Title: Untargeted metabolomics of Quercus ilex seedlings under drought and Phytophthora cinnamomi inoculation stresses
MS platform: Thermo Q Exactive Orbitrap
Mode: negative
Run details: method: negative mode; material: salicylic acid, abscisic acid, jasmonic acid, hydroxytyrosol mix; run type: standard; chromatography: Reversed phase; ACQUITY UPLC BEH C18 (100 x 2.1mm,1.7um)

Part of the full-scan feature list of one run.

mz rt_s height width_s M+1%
695.827 728 1.2e5 13 -
720.858 728 1.1e5 11 -
193.035 728 9.7e4 4 -
587.393 728 9.3e5 4 31
431.930 728 2.0e5 38 -
577.867 728 1.4e5 62 -
454.927 729 3.2e5 130 -
667.850 729 2.9e5 39 -
604.871 729 2.5e5 113 -
670.858 729 2.1e5 11 -
112.819 729 1.8e5 7 -
524.850 729 1.2e5 11 -
866.800 729 1.1e5 12 -
646.856 730 2.2e5 78 -
770.865 730 1.5e5 5 -
448.860 730 1.3e5 7 -
713.841 730 1.2e5 14 -
589.850 730 1.2e5 13 -
117.019 730 9.7e4 9 -
566.903 731 5.1e5 131 -
653.876 731 2.8e5 112 -
112.997 731 1.9e5 5 -
860.781 731 1.3e5 11 -
658.890 731 1.1e5 14 -
763.814 731 9.6e4 5 -
636.865 732 1.5e5 7 -
715.846 732 1.5e5 8 -
112.947 732 1.5e5 7 -
793.863 732 1.5e5 5 -
436.856 732 1.3e5 10 -
617.848 732 1.1e5 5 -
630.848 732 1.9e5 97 -
783.804 732 1.5e5 9 -
145.942 732 1.4e5 10 -
180.981 732 1.3e5 34 -
146.000 732 1.0e5 15 -
706.821 733 2.0e5 29 -
248.947 733 1.9e5 11 -
357.922 733 1.6e5 110 -
729.820 733 1.5e5 21 -
456.863 733 1.1e5 11 -
112.998 734 1.5e5 13 -
690.799 734 1.4e5 10 -
174.964 735 1.6e5 11 -
180.981 735 1.5e5 8 -
709.801 736 1.7e5 5 -
774.809 736 1.5e5 13 -
820.838 736 1.3e5 5 -
441.892 736 1.2e5 11 -
387.114 736 1.1e5 11 -
371.901 736 1.1e5 15 -
196.894 736 9.5e4 9 -
803.825 737 2.3e5 53 -
769.831 737 2.2e5 19 -
205.033 737 1.3e5 7 -
674.835 737 1.3e5 12 -
656.783 737 1.0e5 7 -
388.876 737 1.0e5 6 -
113.557 737 5.9e5 25 -
823.845 737 1.5e5 7 -
500.914 737 1.3e5 10 -
149.024 737 1.2e5 7 -
180.059 737 1.1e5 6 -
305.049 738 1.6e5 11 -
560.886 739 2.7e5 138 -
174.908 739 1.6e5 47 -
499.918 739 1.5e5 21 -
650.840 739 1.1e5 7 -
764.848 739 1.1e5 6 -
572.870 739 9.4e4 4 -
742.822 739 9.2e4 6 -
381.231 740 7.4e5 9 25
664.842 740 2.7e5 10 -
770.865 740 1.3e5 10 -
193.035 740 1.1e5 15 -
477.862 741 1.7e5 15 -
71.014 741 1.2e5 17 -
374.873 741 1.1e5 7 -
1024.770 741 1.1e5 6 -
114.990 741 1.2e6 4 -
392.905 741 1.8e5 61 -
139.004 741 1.6e5 34 -
584.884 742 1.8e5 131 -
521.862 742 1.4e5 31 -
577.867 742 1.4e5 12 -
695.827 742 1.4e5 21 -
493.188 742 1.3e5 21 -
537.842 742 1.2e5 8 -
296.951 743 4.2e5 108 -
511.855 743 3.2e5 43 -
956.780 743 2.6e5 52 -
248.947 743 1.9e5 5 -
696.860 743 1.9e5 131 -
740.846 743 1.6e5 9 -
128.959 743 1.6e5 63 -
793.862 743 1.1e5 5 -
579.843 744 4.0e5 61 -
783.804 744 1.9e5 12 -
518.886 744 1.3e5 28 -
168.989 744 1.3e5 12 -
729.820 744 1.2e5 7 -
532.865 744 1.2e5 10 -
685.834 744 1.0e5 6 -
834.810 745 2.1e5 87 -
871.812 745 1.6e5 23 -
763.814 745 1.5e5 13 -
582.854 745 1.3e5 7 -
572.851 745 1.2e5 11 -
215.994 745 1.0e5 14 -
599.863 746 2.6e5 83 -
509.879 746 1.3e5 13 -
868.804 746 2.5e5 29 -
712.809 746 2.3e5 54 -
534.858 746 1.6e5 11 -
855.833 746 1.1e5 5 -
233.155 747 1.6e5 16 -
578.847 747 1.6e5 5 -
325.166 747 1.6e5 23 -
112.999 747 1.5e5 18 -
353.215 747 1.2e5 7 -
734.829 748 1.8e5 119 -
412.882 748 1.4e5 8 -
180.059 748 1.3e5 7 -
656.782 748 1.2e5 6 -
150.948 748 1.1e5 7 -
658.889 748 1.1e5 7 -
417.210 749 3.1e5 26 -
633.856 749 3.0e5 36 -
170.910 749 1.5e5 20 -
432.926 749 1.3e5 17 -
888.745 749 1.3e5 12 -
476.838 749 1.2e5 10 -
112.972 750 2.9e5 17 -
540.855 750 1.7e5 35 -
527.447 750 1.3e5 9 -
173.909 750 1.1e5 5 -
191.946 750 1.6e5 25 -
179.014 750 1.4e5 24 -
113.012 750 1.4e5 10 -
113.556 751 6.0e5 5 -
459.892 751 2.8e5 67 -
675.808 751 1.7e5 10 -
425.910 751 1.7e5 115 -
749.811 752 2.0e5 15 -
83.931 752 1.3e5 4 -
572.851 752 1.0e5 7 -
112.419 753 5.7e5 11 -
405.883 753 1.9e5 106 -
774.808 753 1.3e5 17 -
542.839 754 6.6e5 65 -
515.896 754 5.5e5 141 -
888.793 754 3.6e5 80 -
520.808 754 1.5e5 11 -
706.821 754 1.5e5 11 -
613.811 754 1.2e5 9 -
536.824 754 1.1e5 7 -
425.258 755 2.7e5 10 -
715.817 755 2.6e5 48 -
166.924 755 1.5e5 9 -
133.014 755 1.1e5 7 -
916.801 755 1.8e5 48 -
180.981 755 1.5e5 21 -
342.860 755 1.4e5 16 -
826.774 755 1.2e5 8 -
138.020 756 1.2e5 8 -
382.911 757 2.2e5 123 -
288.887 757 2.1e5 48 -
636.865 757 1.7e5 21 -
638.834 757 1.5e5 83 -
588.795 757 1.5e5 15 -
196.894 757 1.2e5 6 -
764.848 757 1.2e5 6 -
392.856 757 1.1e5 16 -
746.803 758 1.0e6 88 -
684.832 758 8.7e5 97 -
1018.752 758 2.6e5 63 -
332.675 758 2.3e5 6 -
675.807 758 1.7e5 9 -
272.876 758 1.6e5 31 -
334.907 758 1.5e5 14 -
690.798 758 1.4e5 7 -
527.446 758 1.3e5 9 -
210.884 758 1.2e5 14 -
539.832 758 1.1e5 7 -
168.989 758 1.1e5 6 -
736.804 759 3.4e5 61 -
516.897 759 2.2e5 136 -
702.877 759 1.7e5 29 -
582.853 759 1.5e5 10 -
132.948 759 1.5e5 26 -
498.865 759 1.5e5 7 -
265.951 759 1.3e5 11 -
855.833 759 1.2e5 10 -
401.925 759 1.1e5 7 -
312.172 759 1.1e5 9 -
99.006 759 1.1e6 184 -
436.894 759 3.3e5 98 -
1012.736 759 1.9e5 38 -
232.932 760 5.9e5 45 -
701.844 760 3.3e5 20 -
248.947 760 1.9e5 7 -
521.862 760 1.7e5 7 -
113.571 760 1.4e5 13 -
179.014 760 1.3e5 11 -
470.821 760 1.2e5 5 -
817.798 761 2.0e5 14 -
729.820 761 1.9e5 19 -
888.745 761 1.5e5 11 -
113.012 761 1.5e5 16 -
316.967 761 1.4e5 5 -
112.405 761 1.4e5 6 -
608.841 761 1.4e5 8 -
241.892 761 9.9e4 9 -
882.777 762 5.4e5 92 -
474.852 762 3.2e5 51 -
527.879 762 2.1e5 61 -
448.910 762 2.0e5 121 -
747.804 762 1.3e5 10 -
652.801 762 1.1e5 10 -
91.461 763 2.8e5 6 -
480.869 763 2.8e5 92 -
324.918 763 2.3e5 57 -
380.872 763 1.7e5 74 -
357.922 763 1.5e5 13 -
469.284 763 1.4e5 4 -
157.012 763 1.4e5 61 -
595.868 763 1.3e5 6 -
250.894 763 1.2e5 10 -
589.849 763 1.2e5 7 -
568.847 763 1.1e5 13 -
112.420 763 4.1e5 12 -
295.954 763 3.3e5 143 -
503.873 763 2.6e5 37 -
96.973 763 2.6e5 11 -
504.882 763 2.5e5 89 -
578.847 763 2.0e5 25 -
473.282 763 1.8e5 8 -
382.925 763 1.8e5 20 -
131.947 763 1.8e5 14 -
255.930 764 2.8e5 79 -
166.961 764 2.8e5 78 -
494.845 764 2.2e5 56 -
469.854 764 1.8e5 10 -
534.857 764 1.7e5 7 -
110.985 764 1.3e5 6 -
100.926 764 1.2e5 9 -
112.947 765 2.2e5 12 -
616.819 765 1.9e5 10 -
128.959 765 1.5e5 14 -
476.838 765 1.4e5 18 -
616.845 766 1.1e6 91 -
112.418 766 6.5e5 9 -
159.982 766 3.7e5 51 -
131.020 766 2.1e5 58 -
783.804 766 1.9e5 9 -
503.848 766 1.8e5 10 -
412.882 766 1.6e5 6 -
616.796 766 1.5e5 6 -
317.900 766 1.5e5 29 -
574.845 766 1.4e5 10 -
238.910 766 1.3e5 19 -
144.999 767 1.0e6 76 -
752.820 767 6.7e5 95 -
545.849 767 3.9e5 49 -
259.043 767 3.0e5 58 -
380.923 767 2.6e5 109 -
684.862 767 2.1e5 13 -
584.814 767 1.9e5 21 -
205.033 767 1.7e5 20 -
148.950 767 1.6e5 23 -
173.909 767 1.2e5 6 -
293.179 767 1.1e5 6 -
374.885 768 1.2e6 65 -
323.917 768 3.5e5 96 -
687.869 768 2.4e5 14 -
500.864 768 2.3e5 46 -
325.906 768 2.1e5 123 -
540.854 768 1.6e5 31 -
196.894 768 1.6e5 8 -
572.869 768 1.3e5 19 -
167.035 768 1.3e5 14 -
594.864 768 1.1e6 107 -
678.815 768 1.1e6 97 -
181.976 768 7.6e5 178 -
306.898 768 7.5e5 64 -
228.963 768 7.1e5 82 -
426.856 768 2.8e5 37 -
666.842 768 2.2e5 106 -
749.811 768 2.0e5 13 -
646.856 768 1.9e5 21 -
353.215 768 1.9e5 31 -
579.818 768 1.7e5 6 -
338.887 768 1.6e5 7 -
690.798 768 1.6e5 10 -
670.858 768 1.6e5 8 -
724.770 768 1.5e5 13 -
456.863 768 1.5e5 11 -
752.850 768 1.4e5 5 -
174.950 768 1.2e5 21 -
138.019 768 1.0e5 8 -
442.873 769 8.9e5 57 -
662.852 769 6.0e5 72 -
730.837 769 2.5e5 79 -
466.872 769 2.2e5 87 -
758.786 769 1.9e5 20 -
743.794 769 1.6e5 17 -
146.000 769 1.6e5 33 -
357.922 769 1.5e5 11 -
148.939 769 1.4e5 5 -
186.939 770 8.0e5 97 -
246.960 770 2.5e5 79 -
565.869 770 2.4e5 40 -
256.931 770 2.1e5 61 -
826.775 770 1.6e5 14 -
180.965 770 1.6e5 52 -
113.153 770 1.4e5 7 -
104.929 770 1.4e5 8 -
146.961 770 1.3e5 12 -
820.806 771 5.0e5 95 -
91.460 771 3.6e5 4 -
468.897 771 3.5e5 128 -
146.946 771 3.3e5 99 -
647.830 771 3.2e5 59 -
538.859 771 2.8e5 44 -
732.829 771 2.6e5 95 -
804.791 771 2.2e5 43 -
469.879 771 2.1e5 52 -
571.859 771 1.8e5 30 -
871.813 771 1.5e5 11 -
652.872 771 1.5e5 15 -
577.867 771 1.4e5 7 -
116.025 771 1.4e5 11 -
582.854 771 1.3e5 6 -
332.869 771 1.3e5 8 -
342.860 771 1.3e5 4 -
312.172 771 1.2e5 8 -
312.885 772 3.0e5 28 -
165.960 772 2.8e5 77 -
96.973 772 2.4e5 14 -
780.795 772 2.0e5 8 -
441.892 772 1.2e5 16 -
141.019 772 1.2e5 6 -
214.934 772 4.3e5 95 -
613.837 772 3.5e5 26 -
112.972 772 2.9e5 7 -
248.974 772 2.2e5 25 -
477.862 772 1.8e5 10 -
888.745 772 1.5e5 5 -
139.004 772 1.5e5 11 -
234.949 772 1.4e5 26 -
412.882 772 1.3e5 7 -
133.014 772 1.2e5 11 -
532.842 773 8.5e5 79 -
227.966 773 5.7e5 67 -
244.897 773 2.9e5 40 -
684.781 773 2.8e5 28 -
136.983 773 2.5e5 43 -
800.816 773 2.1e5 101 -
116.986 773 1.2e5 9 -
814.790 774 7.4e5 92 -
548.857 774 7.2e5 88 -
391.904 774 3.0e5 80 -
157.012 774 1.4e5 6 -
868.803 774 1.4e5 5 -
704.852 774 1.2e5 5 -
334.869 774 1.1e5 7 -
610.827 775 8.9e5 74 -
656.836 775 6.2e5 87 -
730.787 775 2.5e5 72 -
698.835 775 2.4e5 71 -
606.848 775 1.8e5 114 -
674.782 775 1.7e5 11 -
679.818 775 1.7e5 16 -
726.783 775 1.2e5 6 -
431.192 775 1.0e5 7 -
600.829 776 7.5e5 70 -
668.817 776 6.0e5 63 -
86.986 776 5.6e5 60 -
950.764 776 4.2e5 68 -
368.919 776 4.0e5 54 -
84.991 776 2.9e5 62 -
537.866 776 2.8e5 15 -
537.841 776 1.6e5 7 -
763.814 776 1.6e5 5 -
448.838 776 1.6e5 25 -
837.819 776 1.5e5 7 -
180.981 776 1.4e5 12 -
674.835 776 1.2e5 10 -
352.903 777 1.2e6 65 -
113.024 777 4.5e5 7 -
576.835 777 3.1e5 47 -
112.946 777 3.1e5 14 -
499.918 777 1.1e5 5 -
129.976 777 9.8e5 95 -
464.854 777 7.8e5 77 -
300.919 777 4.6e5 97 -
368.906 777 4.2e5 94 -
752.768 777 3.2e5 54 -
313.114 777 2.1e5 96 -
448.860 777 1.6e5 35 -
